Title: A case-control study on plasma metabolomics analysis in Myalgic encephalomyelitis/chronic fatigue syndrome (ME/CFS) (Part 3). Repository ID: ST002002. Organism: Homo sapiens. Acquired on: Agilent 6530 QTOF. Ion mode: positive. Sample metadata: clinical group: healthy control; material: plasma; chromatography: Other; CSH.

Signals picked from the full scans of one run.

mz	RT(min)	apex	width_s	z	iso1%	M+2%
140.074	2.51	2.6e3	6	-	-	-
258.101	2.52	3.9e3	4	-	-	-
178.122	2.53	4.9e3	8	-	-	-
272.265	2.53	3.5e3	4	-	-	-
218.124	2.53	2.7e3	9	-	-	-
136.069	2.54	3.8e3	5	-	-	-
272.259	2.54	3.6e3	15	-	-	-
120.095	2.54	2.4e3	5	-	-	-
750.555	2.55	2.6e3	18	-	-	-
133.139	2.55	2.5e3	4	-	-	-
381.283	2.55	2.3e3	4	-	-	-
346.273	2.56	9.9e3	3	-	-	-
230.139	2.56	6.7e3	81	-	-	-
374.357	2.56	3.0e3	3	-	-	-
222.118	2.56	2.3e3	5	-	-	-
253.238	2.57	6.5e3	25	-	-	-
151.097	2.57	5.1e3	42	-	-	-
206.092	2.57	2.3e3	7	-	-	-
338.093	2.58	3.1e3	15	-	-	-
167.104	2.58	3.0e3	3	-	-	-
138.906	2.59	2.6e3	5	-	-	-
351.294	2.60	2.4e3	5	-	-	-
551.928	2.61	3.9e3	21	-	-	-
228.207	2.61	3.8e3	13	-	-	-
312.361	2.61	3.6e3	5	-	-	-
283.266	2.61	3.2e3	6	-	-	-
242.230	2.61	2.7e3	3	-	-	-
228.106	2.61	3.6e3	4	-	-	-
524.370	2.61	2.7e3	3	-	-	-
301.287	2.61	2.4e3	2	-	-	-
196.126	2.61	2.4e3	7	-	-	-
383.323	2.61	2.3e3	10	-	-	-
351.305	2.62	3.0e3	5	-	-	-
276.200	2.62	2.8e3	3	-	-	-
504.828	2.62	2.5e3	19	-	-	-
214.092	2.63	3.9e3	9	-	-	-
510.392	2.63	2.8e3	6	-	-	-
120.094	2.64	2.4e3	6	-	-	-
255.231	2.65	3.4e3	4	-	-	-
377.212	2.66	5.0e3	3	-	-	-
200.078	2.66	4.9e3	4	-	-	-
332.287	2.66	4.3e3	5	-	-	-
144.981	2.66	4.1e3	25	-	-	-
378.221	2.66	3.4e3	3	-	-	-
270.024	2.66	2.6e3	8	-	-	-
348.309	2.66	1.0e4	4	1	23	-
300.284	2.66	5.7e3	12	-	-	-
217.110	2.66	2.3e3	4	-	-	-
218.121	2.67	3.5e3	3	-	-	-
313.271	2.67	3.3e3	3	-	-	-
231.141	2.67	2.4e3	3	-	-	-
432.402	2.67	2.3e3	5	-	-	-
272.264	2.69	3.0e3	4	-	-	-
353.266	2.69	2.9e3	5	-	-	-
434.171	2.69	2.8e3	3	-	-	-
430.388	2.70	7.5e3	4	1	29	-
228.106	2.71	3.6e3	4	-	-	-
544.918	2.71	2.7e3	10	-	-	-
322.273	2.71	2.4e3	2	-	-	-
357.299	2.71	7.1e3	3	-	-	-
283.262	2.71	3.8e3	7	-	-	-
253.238	2.72	8.4e3	12	-	-	-
426.202	2.72	3.4e3	26	-	-	-
414.320	2.76	1.0e4	4	-	-	-
214.092	2.76	2.9e3	7	-	-	-
441.327	2.76	2.7e3	4	-	-	-
303.308	2.76	5.2e3	12	-	-	-
240.228	2.76	4.7e3	6	-	-	-
230.141	2.76	4.7e3	5	-	-	-
239.153	2.76	3.5e3	5	-	-	-
272.261	2.76	3.2e3	7	-	-	-
352.108	2.76	2.4e3	4	-	-	-
138.125	2.77	4.6e3	22	-	-	-
502.824	2.77	3.1e3	14	-	-	-
748.039	2.77	2.7e3	32	-	-	-
276.201	2.78	3.0e3	10	-	-	-
520.372	2.79	7.1e3	3	1	32	-
520.366	2.80	6.3e3	4	1	36	-
200.074	2.80	5.1e3	18	-	-	-
228.104	2.80	3.9e3	6	-	-	-
360.320	2.81	2.5e3	3	-	-	-
415.223	2.81	2.4e3	5	-	-	-
348.304	2.82	3.9e3	8	-	-	-
381.288	2.82	3.6e3	8	-	-	-
458.418	2.83	1.0e4	3	1	37	-
379.280	2.83	9.9e3	4	-	-	-
367.265	2.83	6.9e3	8	1	20	-
401.336	2.83	5.0e3	3	-	-	-
200.074	2.83	4.9e3	3	-	-	-
205.189	2.83	3.8e3	11	-	-	-
302.142	2.83	3.3e3	14	-	-	-
150.026	2.83	2.7e3	3	-	-	-
218.118	2.83	2.5e3	7	-	-	-
444.402	2.84	9.5e3	3	-	-	-
323.196	2.84	4.8e3	30	-	-	-
402.356	2.84	4.1e3	4	-	-	-
214.192	2.84	3.8e3	19	-	-	-
246.241	2.84	2.9e3	10	-	-	-
524.881	2.84	2.8e3	5	-	-	-
217.107	2.84	2.4e3	11	-	-	-
478.389	2.85	3.8e3	7	-	-	-
162.116	2.85	2.7e3	11	-	-	-
239.148	2.86	3.5e3	12	-	-	-
453.228	2.87	5.2e3	13	-	-	-
408.311	2.87	3.8e3	2	-	-	-
487.444	2.88	7.8e3	2	-	-	-
545.931	2.88	3.1e3	22	-	-	-
197.177	2.89	4.5e3	12	-	-	-
283.262	2.89	2.9e3	21	-	-	-
445.388	2.89	2.5e3	3	-	-	-
524.879	2.90	2.7e3	5	-	-	-
351.303	2.91	3.3e3	4	-	-	-
276.199	2.91	2.6e3	5	-	-	-
381.292	2.91	3.6e3	6	-	-	-
360.316	2.91	3.0e3	5	-	-	-
200.076	2.92	4.8e3	25	-	-	-
133.141	2.92	4.3e3	27	-	-	-
352.250	2.92	2.7e3	3	-	-	-
242.226	2.92	2.5e3	3	-	-	-
302.142	2.92	2.3e3	2	-	-	-
152.049	2.93	3.0e3	7	-	-	-
367.275	2.95	9.6e3	2	-	-	-
242.121	2.95	4.3e3	20	-	-	-
508.863	2.95	3.9e3	19	-	-	-
138.123	2.95	3.6e3	5	-	-	-
272.260	2.95	3.0e3	3	-	-	-
750.561	2.95	2.5e3	16	-	-	-
140.079	2.95	2.3e3	7	-	-	-
359.314	2.95	8.7e3	18	-	-	-
588.444	2.95	5.6e3	3	-	-	-
205.186	2.95	2.5e3	7	-	-	-
254.241	2.95	2.4e3	6	-	-	-
255.234	2.96	4.7e3	10	-	-	-
545.378	2.96	3.1e3	4	-	-	-
414.317	2.96	2.3e3	4	-	-	-
533.906	2.97	4.5e3	16	-	-	-
258.103	2.97	3.6e3	6	-	-	-
276.196	2.98	3.2e3	4	-	-	-
125.104	2.99	7.6e3	4	-	-	-
205.190	2.99	3.0e3	5	-	-	-
217.103	2.99	2.6e3	4	-	-	-
828.603	2.99	2.4e3	2	-	-	-
487.443	3.00	9.2e3	2	1	29	-
431.370	3.00	5.4e3	3	-	-	-
242.223	3.00	2.6e3	4	-	-	-
244.190	3.00	9.5e3	3	-	-	-
545.931	3.00	3.2e3	14	-	-	-
198.182	3.00	2.4e3	3	-	-	-
272.264	3.01	3.2e3	2	-	-	-
404.372	3.02	8.6e3	5	1	32	-
138.125	3.02	4.1e3	8	-	-	-
566.944	3.03	6.5e3	73	-	-	-
719.559	3.03	6.2e3	2	-	-	-
303.307	3.03	5.4e3	34	-	-	-
508.865	3.03	5.4e3	6	-	-	-
381.290	3.03	4.8e3	6	-	-	-
352.250	3.03	4.5e3	3	-	-	-
592.945	3.03	4.2e3	8	-	-	-
270.023	3.03	4.1e3	4	-	-	-
492.398	3.03	4.0e3	6	-	-	-
518.887	3.03	3.8e3	4	1	45	-
593.945	3.03	3.1e3	4	-	-	-
330.334	3.03	3.1e3	5	-	-	-
552.927	3.03	2.6e3	5	-	-	-
756.640	3.03	2.6e3	1	-	-	-
380.279	3.04	9.9e3	6	-	-	-
253.244	3.04	8.7e3	2	-	-	-
178.121	3.04	5.5e3	50	-	-	-
214.091	3.04	3.9e3	22	-	-	-
351.258	3.04	3.9e3	2	-	-	-
733.522	3.04	3.9e3	3	2	86	-
413.264	3.04	3.4e3	4	-	-	-
573.927	3.04	3.2e3	6	-	-	-
530.904	3.04	3.0e3	5	-	-	-
308.203	3.04	2.9e3	3	-	-	-
712.005	3.04	2.6e3	2	-	-	-
798.697	3.05	3.2e3	2	-	-	-
678.470	3.05	3.0e3	5	-	-	-
419.391	3.05	2.7e3	4	-	-	-
667.478	3.05	6.2e3	3	2	84	-
689.490	3.05	4.1e3	3	-	-	-
533.281	3.06	4.8e3	3	-	-	-
402.352	3.06	2.3e3	8	-	-	-
645.461	3.07	7.9e3	2	2	55	-
355.283	3.07	4.3e3	3	-	-	-
552.401	3.07	2.8e3	4	-	-	-
153.132	3.07	2.8e3	6	-	-	-
924.023	3.07	2.5e3	4	-	-	-
450.346	3.07	2.4e3	5	-	-	-
623.448	3.08	9.3e3	2	2	67	-
426.202	3.08	3.4e3	3	-	-	-
466.399	3.08	3.3e3	6	-	-	-
502.831	3.08	2.7e3	5	-	-	-
242.223	3.08	2.5e3	5	-	-	-
601.437	3.09	9.4e3	2	2	65	-
331.283	3.09	3.5e3	2	-	-	-
411.339	3.09	2.7e3	6	-	-	-
579.425	3.10	1.0e4	2	2	73	-
125.101	3.10	8.5e3	8	-	-	-
376.341	3.10	8.0e3	5	1	25	-
